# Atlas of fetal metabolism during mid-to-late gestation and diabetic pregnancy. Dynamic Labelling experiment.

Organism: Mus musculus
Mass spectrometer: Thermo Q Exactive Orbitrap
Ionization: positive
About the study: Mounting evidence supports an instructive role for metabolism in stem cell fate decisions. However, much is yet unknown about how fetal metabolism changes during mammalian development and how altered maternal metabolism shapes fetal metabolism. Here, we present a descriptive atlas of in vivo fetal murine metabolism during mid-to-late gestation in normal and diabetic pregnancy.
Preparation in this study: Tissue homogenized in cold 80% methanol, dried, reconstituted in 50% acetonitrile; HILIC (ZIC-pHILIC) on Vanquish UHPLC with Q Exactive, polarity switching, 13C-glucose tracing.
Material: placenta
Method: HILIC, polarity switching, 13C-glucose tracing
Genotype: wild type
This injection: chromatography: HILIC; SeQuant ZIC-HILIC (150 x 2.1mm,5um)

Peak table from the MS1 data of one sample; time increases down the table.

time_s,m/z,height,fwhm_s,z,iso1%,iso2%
1353,140.0704,6.0e3,95,-,-,-
1353,195.9824,4.8e3,291,-,-,-
1353,96.0447,4.4e3,46,-,-,-
1353,280.9350,3.8e3,20,-,-,-
1357,362.8966,1.7e4,43,-,-,-
1357,300.8965,1.4e4,59,-,-,-
1357,142.0053,1.3e4,219,-,-,-
1357,186.9117,1.0e4,26,-,-,-
1357,322.8784,9.4e3,26,-,-,-
1357,240.9427,8.5e3,30,-,-,-
1357,300.9092,5.5e3,144,-,-,-
1357,422.8376,5.3e3,26,-,-,-
1357,200.9382,3.9e3,30,-,-,-
1357,184.8884,3.2e3,20,-,-,-
1357,73.0653,3.0e3,23,-,-,-
1357,184.0965,2.9e3,13,-,-,-
1360,240.9298,1.4e4,33,-,-,-
1360,400.8556,1.1e4,39,-,-,-
1360,250.8913,9.3e3,36,-,-,-
1360,272.9143,9.2e3,26,-,-,-
1360,366.8682,8.4e3,29,-,-,-
1360,262.9119,6.2e3,23,-,-,-
1360,188.1753,6.2e3,75,-,-,-
1360,550.8100,4.6e3,19,-,-,-
1360,212.1201,4.1e3,19,-,-,-
1360,182.1173,4.0e3,98,-,-,-
1360,572.7910,3.8e3,13,-,-,-
1360,344.2271,3.2e3,23,-,-,-
1363,180.9637,4.7e4,56,-,-,-
1363,112.0758,9.3e3,49,-,-,-
1363,306.9011,9.2e3,26,-,-,-
1363,290.8833,8.2e3,26,-,-,-
1363,284.9196,8.2e3,29,-,-,-
1363,206.9428,7.5e3,59,-,-,-
1363,89.0713,7.5e3,288,-,-,-
1363,162.9531,7.2e3,49,-,-,-
1363,484.8937,6.8e3,23,-,-,-
1363,100.9792,5.8e3,163,-,-,-
1363,388.8499,5.6e3,26,-,-,-
1363,202.9455,5.4e3,19,-,-,-
1363,472.8323,3.9e3,13,-,-,-
1363,529.9235,3.9e3,16,-,-,-
1363,88.0219,3.5e3,23,-,-,-
1366,316.9038,9.6e3,19,-,-,-
1366,467.9859,7.6e3,23,-,-,-
1366,423.9601,7.4e3,23,-,-,-
1366,507.9779,5.0e3,13,-,-,-
1366,356.8547,4.9e3,19,-,-,-
1366,412.8658,4.5e3,13,-,-,-
1366,346.8938,4.2e3,16,-,-,-
1366,266.8961,4.1e3,16,-,-,-
1370,286.9275,1.9e4,19,-,-,-
1370,351.4516,9.3e3,13,-,-,-
1370,352.8987,6.0e3,13,-,-,-
1370,228.0059,5.3e3,26,-,-,-
1370,312.9066,5.1e3,13,-,-,-
1370,463.9527,4.4e3,13,-,-,-
1370,318.4658,4.2e3,16,-,-,-
1370,371.4476,3.9e3,13,-,-,-
1370,111.0918,2.7e3,19,-,-,-
1373,102.0552,6.7e4,209,1,4,-
1373,552.8091,5.8e4,13,-,-,-
1373,486.8374,4.5e4,16,-,-,-
1373,424.8630,3.4e4,16,-,-,-
1373,402.8814,2.5e4,16,-,-,-
1373,698.7910,1.3e4,10,-,-,-
1373,486.8628,1.2e4,13,-,-,-
1373,314.9020,1.0e4,13,-,-,-
1373,404.4338,8.4e3,13,-,-,-
1373,393.4428,7.9e3,16,-,-,-
1373,275.9129,6.2e3,13,-,-,-
1373,97.0399,4.2e3,199,-,-,-
1373,573.9500,3.4e3,19,-,-,-
1376,143.0813,5.7e3,366,-,-,-
1379,335.1953,3.6e4,16,-,-,-
1379,213.0939,3.2e4,20,-,-,-
1379,406.2210,2.8e4,13,-,-,-
1379,375.1878,2.4e4,16,-,-,-
1379,144.9927,1.6e4,225,-,-,-
1379,128.9479,1.1e4,46,-,-,-
1379,136.0755,1.1e4,85,-,-,-
1379,113.0598,1.0e4,323,-,-,-
1379,198.1123,9.3e3,33,-,-,-
1379,87.0557,5.7e3,256,-,-,-
1379,153.1020,5.1e3,354,-,-,-
1379,168.1016,4.9e3,43,-,-,-
1379,179.1063,4.4e3,119,-,-,-
1382,161.0958,7.7e4,13,-,-,-
1382,199.1689,6.9e4,13,-,-,-
1382,193.1333,6.0e4,20,-,-,-
1382,314.3042,5.9e4,13,-,-,-
1382,250.1770,5.9e4,13,-,-,-
1382,166.9746,5.9e4,33,-,-,-
1382,286.2732,5.2e4,13,-,-,-
1382,313.1747,5.0e4,20,-,-,-
1382,193.1583,5.0e4,13,-,-,-
1382,107.0704,4.4e4,16,-,-,-
1382,318.2992,4.3e4,10,-,-,-
1382,212.1639,4.0e4,13,-,-,-
1382,258.2422,4.0e4,13,-,-,-
1382,177.0542,3.9e4,13,-,-,-
1382,283.1644,3.9e4,16,-,-,-
1382,111.1170,3.9e4,16,-,-,-
1382,294.2054,3.3e4,13,-,-,-
1382,151.0962,3.2e4,13,-,-,-
1382,222.1483,3.2e4,10,-,-,-
1382,198.0006,3.2e4,13,-,-,-
1382,315.2519,3.0e4,10,-,-,-
1382,214.1795,2.9e4,17,-,-,-
1382,329.0040,2.9e4,13,-,-,-
1382,175.1478,2.9e4,13,-,-,-
1382,135.1014,2.8e4,53,-,-,-
1382,327.0068,2.8e4,13,-,-,-
1382,227.2001,2.8e4,16,-,-,-
1382,249.1845,2.8e4,10,-,-,-
1382,197.1533,2.7e4,17,-,-,-
1382,197.0166,2.5e4,13,-,-,-
1382,370.2324,2.5e4,16,-,-,-
1382,177.1270,2.5e4,13,-,-,-
1382,244.2264,2.4e4,13,-,-,-
1382,123.0804,2.4e4,23,-,-,-
1382,137.0958,2.4e4,17,-,-,-
1382,166.0860,2.4e4,13,-,-,-
1382,296.9252,2.3e4,13,-,-,-
1382,298.2730,2.2e4,10,-,-,-
1382,313.1893,2.2e4,13,-,-,-
1382,125.0961,2.1e4,20,-,-,-
1382,123.1168,2.1e4,17,-,-,-
1382,203.1064,2.1e4,10,-,-,-
1382,111.0806,2.0e4,20,-,-,-
1382,89.0601,1.9e4,26,-,-,-
1382,241.2157,1.9e4,16,-,-,-
1382,213.1843,1.9e4,16,-,-,-
1382,107.0857,1.9e4,17,-,-,-
1382,233.9669,1.8e4,16,-,-,-
1382,135.1166,1.7e4,17,-,-,-
1382,250.9994,1.7e4,16,-,-,-
1382,219.9825,1.7e4,13,-,-,-
1382,141.0907,1.7e4,337,-,-,-
1382,297.1589,1.7e4,16,-,-,-
1382,183.1012,1.7e4,17,-,-,-
1382,183.1739,1.7e4,13,-,-,-
1382,243.1483,1.7e4,16,-,-,-
1382,255.2309,1.7e4,13,-,-,-
1382,388.2103,1.7e4,13,-,-,-
1382,139.1115,1.6e4,131,-,-,-
1382,195.1377,1.6e4,13,-,-,-
1382,127.1116,1.6e4,127,-,-,-
1382,121.1012,1.6e4,17,-,-,-
1382,256.0583,1.6e4,66,-,-,-
1382,191.1638,1.6e4,13,-,-,-
1382,209.1534,1.5e4,26,-,-,-
1382,171.1377,1.5e4,20,-,-,-
1382,335.1564,1.4e4,20,-,-,-
1382,133.1010,1.4e4,20,-,-,-
1382,193.0016,1.4e4,16,-,-,-
1382,261.1588,1.4e4,13,-,-,-
1382,179.9899,1.3e4,16,-,-,-
1382,225.1842,1.3e4,20,-,-,-
1382,215.1636,1.3e4,396,-,-,-
1382,115.0754,1.2e4,330,-,-,-
1382,115.9641,1.2e4,20,-,-,-
1382,105.0337,1.2e4,20,-,-,-
1382,191.1790,1.2e4,13,-,-,-
1382,121.9661,1.1e4,20,-,-,-
1382,169.0855,1.1e4,235,-,-,-
1382,186.1486,1.1e4,13,-,-,-
1382,121.0647,1.1e4,13,-,-,-
1382,223.1686,1.1e4,23,-,-,-
1382,169.1220,1.1e4,17,-,-,-
1382,167.1064,1.1e4,360,-,-,-
1382,81.0703,1.1e4,52,-,-,-
1382,97.0651,1.0e4,151,-,-,-
1382,214.9834,1.0e4,13,-,-,-
1382,185.1533,1.0e4,20,-,-,-
1382,171.1016,1.0e4,20,-,-,-
1382,157.0857,1.0e4,23,-,-,-
1382,283.2623,9.9e3,10,-,-,-
1382,291.1694,9.9e3,20,-,-,-
1382,235.1690,9.8e3,46,-,-,-
1382,244.1325,9.6e3,13,-,-,-
1382,139.0751,9.3e3,412,-,-,-
1382,167.1427,9.1e3,13,-,-,-
1382,240.1702,8.2e3,26,-,-,-
1382,117.0910,7.7e3,29,-,-,-
1382,165.0907,7.2e3,26,-,-,-
1382,83.0859,6.7e3,30,-,-,-
1382,156.1017,6.6e3,425,-,-,-
1382,99.0807,6.6e3,33,-,-,-
1382,213.0357,6.1e3,52,-,-,-
1386,158.1537,7.9e4,13,-,-,-
1386,144.9819,7.5e4,20,-,-,-
1386,117.0699,6.8e4,17,-,-,-
1386,140.9712,6.2e4,79,-,-,-
1386,211.1689,5.0e4,17,-,-,-
1386,280.2627,5.0e4,13,-,-,-
1386,310.3094,4.6e4,10,-,-,-
1386,170.1172,4.2e4,17,-,-,-
1386,272.2575,4.2e4,13,-,-,-
1386,327.0769,3.5e4,10,-,-,-
1386,254.2470,3.5e4,13,-,-,-
1386,153.0907,3.5e4,17,-,-,-
1386,146.9800,3.3e4,20,-,-,-
1386,135.0802,3.0e4,17,-,-,-
1386,214.2159,2.9e4,10,-,-,-
1386,142.1224,2.7e4,17,-,-,-
1386,186.1849,2.7e4,17,-,-,-
1386,198.1847,2.7e4,13,-,-,-
1386,219.0985,2.6e4,17,-,-,-
1386,119.0855,2.6e4,20,-,-,-
1386,336.3248,2.6e4,10,-,-,-
1386,196.1693,2.5e4,13,-,-,-
1386,200.1642,2.4e4,13,-,-,-
1386,156.1380,2.4e4,16,-,-,-
1386,312.2521,2.2e4,13,-,-,-
1386,188.1278,2.0e4,13,-,-,-
1386,154.1223,1.9e4,13,-,-,-
1386,197.1280,1.8e4,16,-,-,-
1386,226.1797,1.7e4,23,-,-,-
1386,112.1077,1.5e4,13,-,-,-
1386,168.1380,1.4e4,16,-,-,-
1386,183.1377,1.4e4,17,-,-,-
1386,209.0594,1.4e4,23,-,-,-
1386,137.1322,1.3e4,20,-,-,-
1386,153.1271,1.3e4,20,-,-,-
1386,151.0863,1.2e4,17,-,-,-
1386,151.1115,1.2e4,36,-,-,-
1386,158.1173,1.2e4,23,-,-,-
1386,230.9159,1.1e4,16,-,-,-
1386,184.1693,1.1e4,17,-,-,-
1386,180.1016,1.1e4,23,-,-,-
1386,182.1173,1.0e4,16,-,-,-
1386,181.1219,1.0e4,23,-,-,-
1386,140.1067,1.0e4,23,-,-,-
1386,181.1582,9.3e3,13,-,-,-
1386,240.2315,8.8e3,13,-,-,-
1386,225.1957,8.3e3,13,-,-,-
1386,165.1020,8.2e3,13,-,-,-
1386,149.0959,7.7e3,23,-,-,-
1386,126.0549,6.1e3,56,-,-,-
1386,138.0911,5.8e3,56,-,-,-
1389,228.2316,6.8e4,13,-,-,-
1389,200.2005,6.1e4,10,-,-,-
1389,95.0858,5.5e4,64,-,-,-
1389,360.3224,4.5e4,13,-,-,-
1389,172.1692,4.0e4,13,-,-,-
1389,247.1797,3.5e4,13,-,-,-
1389,210.1849,3.1e4,16,-,-,-
1389,125.0709,2.6e4,16,-,-,-
1389,144.1381,2.4e4,16,-,-,-
1389,169.1332,2.2e4,23,-,-,-
1389,220.1690,2.1e4,17,-,-,-
1389,222.1847,1.8e4,13,-,-,-
1389,181.1331,1.3e4,13,-,-,-
1389,166.1224,1.0e4,20,-,-,-
1393,162.1121,6.0e4,13,-,-,-
1393,122.0964,3.9e4,17,-,-,-
1393,295.0696,3.8e4,10,-,-,-
1396,90.0917,4.8e4,1052,-,-,-
1396,112.1080,2.0e4,41,-,-,-
1396,122.0600,8.9e3,242,-,-,-
1396,195.1126,4.4e3,13,-,-,-
1399,680.4782,6.3e4,24,1,43,12
1399,274.2732,5.6e4,13,-,-,-
1399,158.0961,1.6e4,20,-,-,-
1399,369.3828,1.4e4,30,-,-,-
1399,341.3514,1.4e4,30,1,25,-
1399,128.9493,1.3e4,24,-,-,-
1399,88.0397,3.8e3,140,-,-,-
1399,393.4423,3.3e3,24,-,-,-
1399,378.9039,3.1e3,20,-,-,-
1402,246.2421,7.3e4,17,1,15,-
1402,313.3203,1.8e4,30,-,-,-
1402,685.4335,1.7e4,24,1,51,-
1402,144.0806,9.3e3,20,-,-,-
1402,409.1426,5.0e3,61,-,-,-
1402,262.1430,2.9e3,113,-,-,-
1402,171.1092,2.4e3,17,-,-,-
1402,85.0652,2.3e3,24,-,-,-
1406,218.2110,2.4e4,24,-,-,-
1406,145.0758,1.5e4,20,-,-,-
1406,285.2892,7.9e3,30,-,-,-
1406,120.0556,4.0e3,34,-,-,-
1406,602.2187,2.7e3,34,-,-,-
1406,137.0247,2.4e3,20,-,-,-
1406,200.9680,2.2e3,14,-,-,-
1409,647.4568,8.0e3,31,-,-,-
1409,387.1605,6.0e3,47,-,-,-
1409,100.0396,3.4e3,164,-,-,-
1413,208.9338,2.9e3,120,-,-,-
1416,240.1700,2.7e3,48,-,-,-
1416,169.0969,2.3e3,17,-,-,-
1419,648.4602,4.0e3,24,-,-,-
1419,540.5332,3.1e3,31,-,-,-
1419,553.8122,3.0e3,13,-,-,-
1419,253.1791,2.7e3,41,-,-,-
1419,244.1901,2.5e3,27,-,-,-
1423,168.0686,3.7e4,303,1,7,8
1423,216.0659,2.3e4,151,-,-,-
1423,154.0529,6.1e3,65,-,-,-
1423,355.3672,3.4e3,99,-,-,-
1423,278.2471,2.7e3,41,-,-,-
1423,393.8630,2.1e3,24,-,-,-
1426,130.1225,3.0e4,182,-,-,-
1426,232.0399,1.2e4,102,-,-,-
1426,212.1056,8.6e3,72,-,-,-
1426,415.0125,8.4e3,55,-,-,-
1426,206.0244,5.5e3,106,-,-,-
1426,427.1530,3.5e3,48,-,-,-
1426,405.1711,3.0e3,48,-,-,-
1426,285.1799,2.1e3,65,-,-,-
1430,370.0255,1.1e4,65,-,-,-
1430,372.0259,8.8e3,51,-,-,-
1430,130.0319,2.2e3,55,-,-,-
1437,225.1844,2.2e3,24,-,-,-
1437,152.0704,1.7e3,31,-,-,-
1440,369.0222,5.5e4,65,-,-,-
1440,371.0225,4.2e4,62,-,-,-
1440,128.9482,1.5e4,55,-,-,-
1440,413.0118,1.1e4,65,-,-,-
1440,204.1226,2.9e3,86,-,-,-
1440,314.3044,2.6e3,27,-,-,-
1440,530.4066,2.5e3,58,-,-,-
1443,279.1004,2.2e3,82,-,-,-
1443,214.0281,2.1e3,31,-,-,-
1443,207.0172,2.0e3,27,-,-,-
1447,156.0417,4.3e3,209,-,-,-
1447,228.9010,1.7e3,27,-,-,-
1450,112.1080,3.0e4,61,-,-,-
1450,414.0153,2.3e3,41,-,-,-
1450,105.0741,2.0e3,27,-,-,-
1454,174.1486,2.9e3,55,-,-,-
1454,120.0556,2.7e3,24,-,-,-
1454,499.4061,2.4e3,38,-,-,-
1454,233.1895,2.4e3,24,-,-,-
1454,169.0886,2.3e3,38,-,-,-
1454,445.1186,2.1e3,58,-,-,-
1454,283.1021,2.1e3,65,-,-,-
1454,928.6576,2.1e3,31,-,-,-
1454,87.0444,2.0e3,58,-,-,-
1457,182.0842,4.3e3,209,-,-,-
1457,288.1433,3.4e3,137,-,-,-
1457,336.1794,3.0e3,75,-,-,-
1457,242.2835,2.9e3,24,-,-,-
1457,184.9196,2.7e3,68,-,-,-
1457,477.8444,2.7e3,28,-,-,-
1457,551.9678,2.1e3,24,-,-,-
1461,131.1257,2.8e3,89,-,-,-
1461,613.9421,2.5e3,62,-,-,-
1461,258.2420,2.4e3,58,-,-,-
1461,134.0717,2.2e3,34,-,-,-
1461,241.2155,2.1e3,27,-,-,-
1464,112.1239,4.3e3,79,-,-,-
1464,112.0989,4.3e3,44,-,-,-
1464,413.8587,4.1e3,65,-,-,-
1464,165.0907,2.5e3,24,-,-,-
1464,112.0509,2.5e3,55,-,-,-
1464,128.9376,2.4e3,34,-,-,-
1467,198.1484,3.0e3,62,-,-,-
1467,126.0661,2.5e3,14,-,-,-
1467,128.9693,2.1e3,41,-,-,-
1471,163.1154,2.3e3,35,-,-,-
1471,210.1121,2.0e3,28,-,-,-
1471,103.9558,1.8e3,24,-,-,-
1474,274.2733,2.3e3,24,-,-,-
1478,128.9486,1.9e4,62,-,-,-
1478,179.1063,2.9e3,24,-,-,-
1478,928.6579,2.3e3,17,-,-,-
1478,457.4153,2.3e3,62,-,-,-
1481,95.0858,6.9e4,38,-,-,-
1481,569.9159,3.2e3,93,-,-,-
1481,541.3977,2.6e3,65,-,-,-
1481,108.0447,2.6e3,28,-,-,-
1481,393.8627,2.4e3,27,-,-,-
1481,526.4296,2.2e3,58,-,-,-
1481,194.0888,2.2e3,52,-,-,-
1484,128.9485,2.0e4,59,-,-,-
1484,447.3456,2.9e3,41,-,-,-
1484,300.2008,2.8e3,59,-,-,-
1484,244.1901,2.6e3,31,-,-,-
1484,284.2938,2.3e3,28,-,-,-
1484,718.7997,2.1e3,27,-,-,-
1488,112.1210,3.3e3,24,-,-,-
1488,223.1686,2.8e3,59,-,-,-
1492,261.1589,2.5e3,14,-,-,-
1492,206.0665,2.2e3,41,-,-,-
1492,138.0909,2.1e3,52,-,-,-
1492,139.0863,1.7e3,21,-,-,-
1499,163.0386,2.9e3,117,-,-,-
1499,285.1799,2.6e3,55,-,-,-
1499,140.0700,2.4e3,28,-,-,-
1499,169.0969,2.4e3,45,-,-,-
1499,97.0763,2.3e3,86,-,-,-
1502,121.0282,3.5e3,79,-,-,-
1502,133.0858,3.3e3,106,-,-,-
1502,432.2788,3.1e3,127,-,-,-
1502,482.4036,2.9e3,69,-,-,-
1502,336.1794,2.8e3,55,-,-,-
1502,240.1699,2.0e3,42,-,-,-
1505,96.0808,3.3e3,82,-,-,-
